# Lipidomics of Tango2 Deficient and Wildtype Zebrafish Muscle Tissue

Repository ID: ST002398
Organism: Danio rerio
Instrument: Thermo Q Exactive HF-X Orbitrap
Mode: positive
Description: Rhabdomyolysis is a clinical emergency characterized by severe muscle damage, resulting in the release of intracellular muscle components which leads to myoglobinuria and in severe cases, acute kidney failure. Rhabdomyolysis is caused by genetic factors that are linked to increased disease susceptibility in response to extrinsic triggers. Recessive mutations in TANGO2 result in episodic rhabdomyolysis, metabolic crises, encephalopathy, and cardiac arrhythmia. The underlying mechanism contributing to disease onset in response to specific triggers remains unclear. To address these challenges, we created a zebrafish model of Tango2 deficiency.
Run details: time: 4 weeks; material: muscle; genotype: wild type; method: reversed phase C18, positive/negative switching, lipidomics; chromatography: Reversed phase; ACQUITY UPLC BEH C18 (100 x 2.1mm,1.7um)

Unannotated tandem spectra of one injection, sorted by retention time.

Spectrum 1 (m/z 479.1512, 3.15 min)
over 30% at m/z 97.0112.
5 to 30% at m/z 479.1519.

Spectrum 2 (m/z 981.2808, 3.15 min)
over 30% at m/z 299.0624	359.0291	239.0953	73.0476	167.0556	355.0703	225.0428	91.0579	300.0626	149.0453	360.0291.
5 to 30% at m/z 285.0092	356.0707	221.0852.

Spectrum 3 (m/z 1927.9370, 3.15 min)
over 30% at m/z 637.3065	581.2438	638.3098.
5 to 30% at m/z 582.2473	525.1811	393.0867	526.1848	337.0243.

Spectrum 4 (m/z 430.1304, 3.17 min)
over 30% at m/z 97.0112.
5 to 30% at m/z 430.1315.

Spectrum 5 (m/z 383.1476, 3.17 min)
over 30% at m/z 383.1482.
5 to 30% at m/z 343.1356	363.1418.
up to 5% at m/z 210.0911.

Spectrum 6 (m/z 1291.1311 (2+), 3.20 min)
over 30% at m/z 637.3064	581.2438.
5 to 30% at m/z 638.3098	525.1809	582.2476.

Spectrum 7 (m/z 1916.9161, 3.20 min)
over 30% at m/z 661.3251	643.3145	662.3286.
5 to 30% at m/z 644.3176	1280.6176	1279.6168.
up to 5% at m/z 660.3207.

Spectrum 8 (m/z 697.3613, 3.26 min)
over 30% at m/z 216.0144	581.2466	60.0814	525.1797	216.0408.
5 to 30% at m/z 637.3031	393.0888	589.3818	481.9355	269.9692	287.8288	74.0413	177.8185.

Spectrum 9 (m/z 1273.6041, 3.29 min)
over 30% at m/z 581.2438	525.1812	637.3065.
5 to 30% at m/z 337.0240	393.0869	469.1172.

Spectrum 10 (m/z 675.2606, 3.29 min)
over 30% at m/z 675.2591	184.0741.
5 to 30% at m/z 282.9280	110.8768	78.9316	597.2136.

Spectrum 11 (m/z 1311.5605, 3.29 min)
over 30% at m/z 675.2613.
5 to 30% at m/z 104.1076	659.2875	706.8877.
up to 5% at m/z 301.6865.

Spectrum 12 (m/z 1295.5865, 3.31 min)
over 30% at m/z 659.2883.

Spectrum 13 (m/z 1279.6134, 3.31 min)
over 30% at m/z 661.3251	643.3143.

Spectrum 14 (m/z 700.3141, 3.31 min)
over 30% at m/z 659.2883.

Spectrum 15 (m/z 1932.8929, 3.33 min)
over 30% at m/z 659.2880	660.2914.

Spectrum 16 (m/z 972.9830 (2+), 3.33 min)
over 30% at m/z 581.2435	637.3063	638.3097.
5 to 30% at m/z 525.1805	582.2463	393.0871	216.9511	526.1834.
up to 5% at m/z 337.0240.

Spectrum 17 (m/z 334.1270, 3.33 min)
over 30% at m/z 294.1150	314.1212	334.1274.

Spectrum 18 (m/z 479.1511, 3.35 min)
over 30% at m/z 97.0112.
5 to 30% at m/z 479.1524.

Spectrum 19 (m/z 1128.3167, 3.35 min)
over 30% at m/z 299.0620	359.0287	355.0703	239.0952	225.0433	167.0557	91.0580	285.0098.
5 to 30% at m/z 221.0848	429.0887	149.0450	415.0366	344.9769	104.1074.

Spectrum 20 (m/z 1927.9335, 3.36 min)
over 30% at m/z 637.3063	581.2436	638.3097.
5 to 30% at m/z 525.1807	582.2468	393.0868	526.1838	337.0240.
up to 5% at m/z 469.1187.

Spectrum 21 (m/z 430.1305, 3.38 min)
over 30% at m/z 97.0112.
5 to 30% at m/z 430.1318.

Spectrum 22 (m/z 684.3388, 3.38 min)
over 30% at m/z 661.3253	643.3145.

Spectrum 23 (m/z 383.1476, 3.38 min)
over 30% at m/z 383.1483	343.1357.
5 to 30% at m/z 363.1421.
up to 5% at m/z 210.0903.

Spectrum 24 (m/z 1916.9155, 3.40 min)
over 30% at m/z 661.3252	643.3146	662.3286.
5 to 30% at m/z 644.3176	1280.6165	1279.6165.

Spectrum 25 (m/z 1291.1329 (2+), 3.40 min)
over 30% at m/z 637.3065	581.2438.
5 to 30% at m/z 638.3100	525.1814	582.2475	215.1575.

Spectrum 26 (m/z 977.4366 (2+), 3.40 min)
over 30% at m/z 659.2885.
5 to 30% at m/z 660.2917.

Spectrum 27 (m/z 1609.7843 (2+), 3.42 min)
over 30% at m/z 637.3066	581.2439	638.3100.
5 to 30% at m/z 582.2469	525.1817	639.3124.
up to 5% at m/z 526.1838.

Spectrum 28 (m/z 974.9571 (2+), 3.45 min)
over 30% at m/z 659.2884	581.2434	637.3066.
5 to 30% at m/z 660.2914	525.1812	582.2473	638.3099.
up to 5% at m/z 393.0873	639.3127	583.2480.

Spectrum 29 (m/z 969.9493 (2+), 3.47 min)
over 30% at m/z 659.2883	661.3245	643.3144	660.2922.
5 to 30% at m/z 662.3286	644.3186	1279.6151	1280.6195.

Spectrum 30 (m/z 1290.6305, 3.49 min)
over 30% at m/z 581.2438	637.3064	525.1808.
5 to 30% at m/z 393.0876	337.0239.
up to 5% at m/z 469.1201.

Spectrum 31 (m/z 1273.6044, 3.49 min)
over 30% at m/z 581.2439	525.1812	637.3062.
5 to 30% at m/z 393.0870	337.0239	469.1174.

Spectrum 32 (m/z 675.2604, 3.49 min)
over 30% at m/z 675.2545.
5 to 30% at m/z 439.1606	80.9927	357.9886	131.1086	60.9107	190.9788	110.0321	204.9248.

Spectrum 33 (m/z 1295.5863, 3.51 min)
over 30% at m/z 659.2883.

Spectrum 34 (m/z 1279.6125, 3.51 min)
over 30% at m/z 661.3251	643.3142.

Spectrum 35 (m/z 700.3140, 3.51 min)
over 30% at m/z 659.2880.

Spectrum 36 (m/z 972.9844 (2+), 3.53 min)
over 30% at m/z 637.3072	581.2441.
5 to 30% at m/z 638.3107	525.1820	582.2472	215.4922	215.4672	393.0856	526.1837	346.3340.
up to 5% at m/z 337.0237.

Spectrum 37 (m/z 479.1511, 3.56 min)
over 30% at m/z 97.0112.
5 to 30% at m/z 479.1520.

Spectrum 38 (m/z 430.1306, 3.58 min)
over 30% at m/z 97.0111.
5 to 30% at m/z 430.1308.

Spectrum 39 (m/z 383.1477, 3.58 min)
over 30% at m/z 383.1483	343.1357.
5 to 30% at m/z 363.1421.

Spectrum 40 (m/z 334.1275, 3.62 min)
over 30% at m/z 294.1151	314.1214	334.1277.

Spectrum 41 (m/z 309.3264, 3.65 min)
over 30% at m/z 309.3266.
up to 5% at m/z 216.3933	286.0086.

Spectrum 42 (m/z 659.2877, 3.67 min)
over 30% at m/z 659.2878.
up to 5% at m/z 60.9142	89.0604	60.9175	133.0861	184.0735	391.1672	67.9182	79.0804	207.1033.

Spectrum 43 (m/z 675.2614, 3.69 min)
over 30% at m/z 184.0739	675.2698	301.6795.
5 to 30% at m/z 89.0602	95.0863.

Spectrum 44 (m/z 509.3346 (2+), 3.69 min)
over 30% at m/z 466.2924.
5 to 30% at m/z 346.3336	448.2821	509.3417	120.9666	223.0520	195.0033.
up to 5% at m/z 453.1226	386.3264.

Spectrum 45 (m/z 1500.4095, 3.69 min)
over 30% at m/z 299.0622	239.0953	225.0431	359.0282	167.0556	355.0695	285.0100	149.0447.
5 to 30% at m/z 221.0844	300.0628	360.0277	240.0954	356.0703	226.0446.

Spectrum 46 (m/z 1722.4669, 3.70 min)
over 30% at m/z 299.0617	239.0953	225.0431	359.0287	355.0703	167.0558	285.0102.
5 to 30% at m/z 221.0847	149.0450	300.0627	356.0711	240.0961	360.0285	429.0870.

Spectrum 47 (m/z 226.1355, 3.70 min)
over 30% at m/z 226.1357.
up to 5% at m/z 208.1245	218.8256	151.0886	184.0891	184.0733.

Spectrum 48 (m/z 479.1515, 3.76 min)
over 30% at m/z 97.0112.
5 to 30% at m/z 479.1521.

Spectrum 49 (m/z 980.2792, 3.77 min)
over 30% at m/z 299.0620	359.0288	239.0953	73.0475	355.0706	225.0432	167.0554	91.0579.
5 to 30% at m/z 149.0450	285.0100	415.0365	429.0901	221.0848	344.9768.

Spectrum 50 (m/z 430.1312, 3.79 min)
over 30% at m/z 97.0112.
5 to 30% at m/z 430.1328.

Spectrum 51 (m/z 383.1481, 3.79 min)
over 30% at m/z 383.1482.
5 to 30% at m/z 343.1357	363.1419.

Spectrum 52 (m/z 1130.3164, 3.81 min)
over 30% at m/z 299.0619	239.0952	359.0288	355.0701	225.0432	167.0556	149.0449	285.0098	91.0579	221.0843	356.0722	300.0634.
5 to 30% at m/z 360.0287	357.0683.

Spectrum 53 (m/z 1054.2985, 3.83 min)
over 30% at m/z 299.0621	355.0700	239.0950	359.0287	73.0475	225.0431	167.0557	149.0451	285.0101.
5 to 30% at m/z 221.0846	91.0579	415.0369	281.0511	216.9459.

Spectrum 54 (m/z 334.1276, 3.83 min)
over 30% at m/z 294.1151	314.1213	334.1274.

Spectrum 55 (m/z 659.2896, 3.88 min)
over 30% at m/z 659.2877.
up to 5% at m/z 89.0603	391.1660	60.9198	133.0864	373.3433	184.0733	60.9167	237.8769	440.7195	464.8380	310.0445	121.1019	98.0025.

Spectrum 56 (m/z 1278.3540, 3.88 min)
over 30% at m/z 299.0620	239.0952	359.0291	225.0432	167.0557	355.0693.
5 to 30% at m/z 285.0103	300.0618	221.0847	149.0450	217.2328	301.0591	356.0714	360.0287.

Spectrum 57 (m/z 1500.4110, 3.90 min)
over 30% at m/z 239.0953	299.0620	225.0429	359.0284	167.0557	355.0703	221.0848.
5 to 30% at m/z 285.0098	149.0449	300.0629	240.0952	360.0310	356.0715	281.0532.

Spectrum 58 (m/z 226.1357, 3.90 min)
over 30% at m/z 226.1357.
up to 5% at m/z 208.1244	151.0886.

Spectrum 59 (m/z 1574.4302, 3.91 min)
over 30% at m/z 299.0620	239.0954	225.0430	167.0560	359.0294	355.0707	285.0097.
5 to 30% at m/z 221.0845	300.0625	149.0452	240.0957	360.0290	356.0711	415.0374.

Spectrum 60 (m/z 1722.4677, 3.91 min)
over 30% at m/z 239.0952	299.0620	225.0433	359.0290	355.0710	167.0557	221.0847	149.0454.
5 to 30% at m/z 285.0096	215.3475	300.0629	240.0958	356.0716	415.0396.
